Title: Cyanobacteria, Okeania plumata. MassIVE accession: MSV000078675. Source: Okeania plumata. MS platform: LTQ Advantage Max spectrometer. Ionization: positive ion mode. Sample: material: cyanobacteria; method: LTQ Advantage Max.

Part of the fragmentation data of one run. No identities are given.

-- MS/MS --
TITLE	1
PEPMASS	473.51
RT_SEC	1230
|mass/charge|Abund|
|:-:|:-:|
|243.202|11|
|267.312|20|
|269.104|11|
|305.223|37|
|307.980|29|
|336.772|24|
|371.209|22|
|391.255|12|
|395.198|12|
|404.958|14|
|413.156|15|
|415.252|13|
|432.307|12|
|442.395|11|
|444.353|17|
|445.311|100|
|446.054|63|
|446.705|11|
|455.295|83|
|456.182|19|
|458.152|42|
|463.439|12|

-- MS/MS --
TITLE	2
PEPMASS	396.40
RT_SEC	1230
|mass/charge|Abund|
|:-:|:-:|
|134.026|14|
|229.121|21|
|230.047|5|
|321.312|4|
|336.242|13|
|337.395|3|
|366.419|19|
|367.409|3|
|378.403|100|

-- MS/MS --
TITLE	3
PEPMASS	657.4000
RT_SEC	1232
|mass/charge|Abund|
|:-:|:-:|
|521.378|20|
|522.390|10|
|537.357|4|
|538.368|4|
|593.248|14|
|594.283|6|
|597.207|16|
|598.305|7|
|625.137|100|
|626.208|30|
|638.507|4|
|639.383|7|

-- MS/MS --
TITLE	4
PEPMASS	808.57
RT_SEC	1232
|mass/charge|Abund|
|:-:|:-:|
|469.658|12|
|479.410|13|
|495.253|10|
|504.589|12|
|522.439|11|
|552.946|12|
|596.745|14|
|609.503|15|
|624.406|10|
|632.820|11|
|648.067|15|
|648.775|23|
|662.524|33|
|663.609|17|
|671.923|20|
|734.668|10|
|748.595|15|
|765.768|10|
|771.624|15|
|789.443|42|
|790.439|100|
|791.673|10|

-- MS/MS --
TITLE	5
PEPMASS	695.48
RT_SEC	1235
|mass/charge|Abund|
|:-:|:-:|
|362.270|3|
|375.270|5|
|528.383|7|
|634.562|4|
|635.523|6|
|641.386|5|
|659.304|42|
|677.303|100|
|678.400|11|

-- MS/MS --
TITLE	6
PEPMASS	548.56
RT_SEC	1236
|mass/charge|Abund|
|:-:|:-:|
|227.163|7|
|308.207|23|
|324.182|13|
|380.208|100|
|381.347|16|
|476.357|44|
|477.367|8|
|530.336|29|
|531.470|10|

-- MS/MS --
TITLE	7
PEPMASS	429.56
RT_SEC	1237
|mass/charge|Abund|
|:-:|:-:|
|173.178|5|
|206.087|24|
|218.163|9|
|262.066|30|
|263.153|6|
|301.058|5|
|317.150|12|
|344.332|100|
|357.267|9|
|359.015|5|
|362.209|24|
|369.262|11|
|383.677|10|
|387.341|19|
|400.072|11|
|401.348|16|
|402.363|7|
|411.273|31|
|412.368|14|
|414.167|40|
|415.437|44|
|420.238|5|

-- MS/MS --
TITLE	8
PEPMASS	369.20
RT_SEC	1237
|mass/charge|Abund|
|:-:|:-:|
|216.989|3|
|295.267|3|
|309.184|100|
|325.939|5|
|327.281|8|
|332.869|11|
|334.222|5|
|351.272|10|
|354.287|6|
|355.328|3|

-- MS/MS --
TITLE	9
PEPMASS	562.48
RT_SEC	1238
|mass/charge|Abund|
|:-:|:-:|
|294.270|31|
|308.230|3|
|310.148|4|
|366.242|100|
|367.345|7|
|380.219|16|
|472.313|4|
|490.378|58|
|491.396|8|
|544.370|36|
|545.428|9|

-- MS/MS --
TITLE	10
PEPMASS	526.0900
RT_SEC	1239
|mass/charge|Abund|
|:-:|:-:|
|294.787|31|
|381.341|15|
|388.441|18|
|395.687|20|
|412.321|45|
|457.234|36|
|463.674|24|
|465.461|33|
|467.320|17|
|468.143|15|
|470.731|17|
|471.384|18|
|478.896|18|
|480.944|32|
|481.884|20|
|482.745|29|
|489.245|100|
|496.659|25|
|499.305|18|
|507.270|57|
|508.481|52|
|517.608|17|

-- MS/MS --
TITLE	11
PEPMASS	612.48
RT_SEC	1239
|mass/charge|Abund|
|:-:|:-:|
|480.212|16|
|530.437|22|
|540.146|60|
|552.243|100|
|594.356|10|

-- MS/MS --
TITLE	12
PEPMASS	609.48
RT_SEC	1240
|mass/charge|Abund|
|:-:|:-:|
|515.395|4|
|531.400|22|
|532.403|6|
|559.335|10|
|563.360|3|
|577.355|8|
|591.318|100|
|592.384|19|

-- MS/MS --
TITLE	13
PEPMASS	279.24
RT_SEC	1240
|mass/charge|Abund|
|:-:|:-:|
|95.036|32|
|109.054|46|
|121.113|10|
|123.097|41|
|137.109|37|
|147.076|12|
|148.874|14|
|151.090|17|
|163.070|15|
|165.159|16|
|173.150|17|
|177.152|14|
|179.160|17|
|181.000|14|
|187.150|13|
|195.083|23|
|204.954|51|
|209.182|37|
|223.163|41|
|237.272|11|
|243.233|68|
|261.273|100|

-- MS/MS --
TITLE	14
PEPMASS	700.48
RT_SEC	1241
|mass/charge|Abund|
|:-:|:-:|
|345.424|3|
|362.176|7|
|363.210|5|
|531.253|6|
|641.356|5|
|664.333|82|
|668.384|3|
|681.762|21|
|682.399|100|
|691.276|3|

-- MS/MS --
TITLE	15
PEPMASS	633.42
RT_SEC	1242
|mass/charge|Abund|
|:-:|:-:|
|497.391|7|
|498.396|5|
|513.334|3|
|531.297|32|
|532.361|11|
|555.265|7|
|556.312|5|
|559.164|4|
|571.374|3|
|573.345|17|
|574.401|13|
|587.319|4|
|588.573|3|
|589.422|19|
|590.430|8|
|601.244|32|
|602.286|14|
|605.341|7|
|615.303|100|
|616.383|41|

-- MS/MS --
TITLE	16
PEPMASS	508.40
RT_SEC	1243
|mass/charge|Abund|
|:-:|:-:|
|276.254|100|
|300.185|6|
|302.127|57|
|303.948|18|
|418.167|11|
|436.356|29|
|463.394|5|
|464.441|6|
|465.366|4|
|480.262|12|
|481.273|8|
|489.368|5|
|490.301|6|
|493.286|3|

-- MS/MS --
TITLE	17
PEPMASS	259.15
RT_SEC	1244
|mass/charge|Abund|
|:-:|:-:|
|84.953|9|
|118.908|11|
|123.124|8|
|132.961|7|
|145.118|12|
|147.114|9|
|157.130|9|
|159.019|28|
|161.139|7|
|163.186|7|
|171.160|32|
|173.096|8|
|175.216|100|
|177.151|12|
|185.121|25|
|188.971|11|
|199.206|7|
|201.152|30|
|203.123|16|
|215.212|17|
|217.089|7|
|241.167|92|

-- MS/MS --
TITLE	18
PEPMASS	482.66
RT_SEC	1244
|mass/charge|Abund|
|:-:|:-:|
|316.332|14|
|322.348|18|
|334.263|35|
|342.270|30|
|348.334|20|
|360.368|13|
|362.309|56|
|363.290|13|
|370.378|24|
|388.330|39|
|402.446|23|
|440.498|24|
|442.422|15|
|446.356|17|
|448.399|23|
|453.801|21|
|454.463|31|
|455.517|26|
|464.399|100|
|465.487|26|
|467.341|14|
|468.389|39|

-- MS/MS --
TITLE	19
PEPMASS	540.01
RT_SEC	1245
|mass/charge|Abund|
|:-:|:-:|
|235.195|14|
|267.121|12|
|288.033|17|
|321.243|12|
|414.177|20|
|457.906|20|
|478.874|12|
|481.435|14|
|484.873|13|
|495.150|30|
|504.151|20|
|507.316|78|
|508.460|61|
|511.311|57|
|512.219|29|
|513.421|21|
|519.652|16|
|521.535|100|
|522.422|43|
|523.217|20|
|524.561|17|
|526.440|19|

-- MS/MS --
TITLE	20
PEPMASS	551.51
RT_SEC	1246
|mass/charge|Abund|
|:-:|:-:|
|422.365|3|
|461.441|14|
|462.483|4|
|463.387|6|
|464.438|3|
|479.343|4|
|493.424|4|
|505.398|17|
|506.449|5|
|507.391|6|
|522.256|5|
|523.386|29|
|524.497|12|
|533.415|100|
|534.414|32|

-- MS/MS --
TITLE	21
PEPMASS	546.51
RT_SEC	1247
|mass/charge|Abund|
|:-:|:-:|
|250.246|4|
|322.133|25|
|323.210|4|
|360.342|3|
|474.344|100|
|475.319|27|

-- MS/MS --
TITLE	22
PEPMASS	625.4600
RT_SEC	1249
|mass/charge|Abund|
|:-:|:-:|
|311.337|22|
|312.384|4|
|340.385|30|
|521.453|10|
|537.450|5|
|538.372|45|
|539.456|10|
|547.302|3|
|551.328|28|
|552.420|36|
|553.484|14|
|561.416|6|
|565.388|100|
|566.418|44|
|581.372|33|
|582.501|6|
|593.276|16|
|594.426|4|
|597.521|4|
|607.345|61|
|608.372|71|

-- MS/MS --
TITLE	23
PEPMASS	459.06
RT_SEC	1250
|mass/charge|Abund|
|:-:|:-:|
|144.058|19|
|162.084|8|
|178.081|10|
|236.022|22|
|327.218|7|
|339.063|8|
|347.980|9|
|389.080|9|
|403.267|10|
|414.750|16|
|415.723|9|
|416.476|8|
|429.381|20|
|430.331|70|
|431.318|78|
|432.405|25|
|441.510|10|
|442.759|11|
|443.359|59|
|444.384|100|
|445.310|97|
|457.365|6|

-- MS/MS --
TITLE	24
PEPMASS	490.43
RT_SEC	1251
|mass/charge|Abund|
|:-:|:-:|
|169.120|17|
|176.045|57|
|266.088|100|
|267.229|6|
|321.967|5|

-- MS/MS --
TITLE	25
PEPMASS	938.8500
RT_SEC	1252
|mass/charge|Abund|
|:-:|:-:|
|553.442|5|
|641.312|20|
|661.381|7|
|736.486|39|
|737.584|10|
|750.615|27|
|751.578|5|
|764.851|5|
|778.590|5|
|801.850|5|
|802.536|8|
|824.467|18|
|825.538|8|
|838.515|100|
|839.602|48|
|864.769|6|
|878.564|40|
|879.420|14|
|905.907|10|
|919.672|21|
|920.803|7|
|921.537|6|

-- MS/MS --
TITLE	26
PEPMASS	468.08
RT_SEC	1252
|mass/charge|Abund|
|:-:|:-:|
|210.223|14|
|235.181|15|
|264.973|12|
|313.348|16|
|360.279|14|
|365.309|20|
|409.203|18|
|413.151|20|
|414.419|30|
|423.391|38|
|425.496|13|
|434.968|36|
|438.409|15|
|439.200|22|
|440.321|34|
|441.135|42|
|449.330|52|
|450.367|16|
|451.224|42|
|453.542|100|
|454.480|90|
|466.340|14|

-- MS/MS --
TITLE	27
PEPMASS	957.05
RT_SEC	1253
|mass/charge|Abund|
|:-:|:-:|
|541.958|76|
|548.311|30|
|557.459|62|
|563.524|34|
|572.089|41|
|595.877|27|
|646.148|66|
|699.402|49|
|716.902|35|
|753.622|41|
|768.167|42|
|829.600|28|
|850.749|26|
|874.673|79|
|876.558|27|
|897.413|30|
|911.335|35|
|912.944|29|
|914.510|40|
|918.518|54|
|938.011|100|
|938.924|31|

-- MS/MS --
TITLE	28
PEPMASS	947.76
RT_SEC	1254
|mass/charge|Abund|
|:-:|:-:|
|654.123|32|
|655.593|17|
|671.473|27|
|728.925|21|
|778.402|19|
|785.052|16|
|789.835|28|
|799.182|25|
|815.722|32|
|851.555|23|
|862.421|17|
|865.469|18|
|875.376|18|
|876.529|23|
|886.044|40|
|888.598|16|
|903.144|20|
|909.435|20|
|915.221|46|
|916.727|58|
|929.270|93|
|930.444|100|

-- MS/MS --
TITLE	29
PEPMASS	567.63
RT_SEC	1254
|mass/charge|Abund|
|:-:|:-:|
|495.410|6|
|496.442|6|
|521.367|9|
|523.396|71|
|524.430|22|
|538.361|10|
|539.402|21|
|540.451|4|
|549.303|100|
|550.345|34|

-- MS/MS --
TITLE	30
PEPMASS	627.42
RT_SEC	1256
|mass/charge|Abund|
|:-:|:-:|
|505.446|4|
|521.498|6|
|522.401|18|
|523.368|21|
|538.621|33|
|539.468|90|
|540.393|92|
|549.440|4|
|552.506|16|
|553.505|22|
|554.446|8|
|565.567|16|
|566.444|82|
|567.422|72|
|568.350|10|
|581.693|9|
|582.392|42|
|583.323|52|
|594.432|8|
|595.369|5|
|608.306|74|
|609.345|100|

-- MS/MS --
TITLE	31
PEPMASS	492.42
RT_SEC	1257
|mass/charge|Abund|
|:-:|:-:|
|169.001|27|
|170.084|11|
|175.994|72|
|177.037|38|
|178.143|6|
|266.110|100|
|267.124|98|
|268.215|19|
|322.180|7|
|323.137|5|
|405.449|5|
|420.387|4|
|433.687|5|
|434.407|21|
|464.325|8|
|478.464|5|

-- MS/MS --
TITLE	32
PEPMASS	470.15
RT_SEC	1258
|mass/charge|Abund|
|:-:|:-:|
|161.066|20|
|179.112|28|
|188.028|40|
|190.997|15|
|259.260|14|
|343.366|51|
|354.153|18|
|378.065|13|
|400.433|15|
|409.155|15|
|410.119|48|
|414.359|13|
|415.279|25|
|441.255|52|
|442.380|43|
|443.527|35|
|451.220|77|
|451.890|16|
|452.529|31|
|454.449|37|
|455.481|87|
|456.382|100|

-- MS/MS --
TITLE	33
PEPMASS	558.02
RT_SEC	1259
|mass/charge|Abund|
|:-:|:-:|
|249.234|9|
|313.287|8|
|334.983|14|
|341.164|6|
|396.658|6|
|404.018|8|
|411.068|9|
|437.375|12|
|461.217|8|
|484.389|19|
|486.412|18|
|490.421|100|
|498.336|19|
|501.401|6|
|512.557|20|
|525.280|16|
|529.371|29|
|539.455|28|
|540.405|21|
|542.153|7|
|543.119|7|
|549.309|6|

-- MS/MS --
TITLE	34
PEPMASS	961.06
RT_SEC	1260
|mass/charge|Abund|
|:-:|:-:|
|490.405|42|
|491.427|98|
|492.433|100|
|493.471|67|
|520.721|10|
|614.392|6|
|626.403|6|
|638.668|6|
|677.854|6|
|679.633|14|
|696.379|9|
|823.232|8|
|833.566|6|
|840.280|6|
|841.293|9|
|899.459|13|
|900.664|9|
|924.658|7|
|925.696|6|
|932.469|7|
|942.762|29|
|943.628|8|
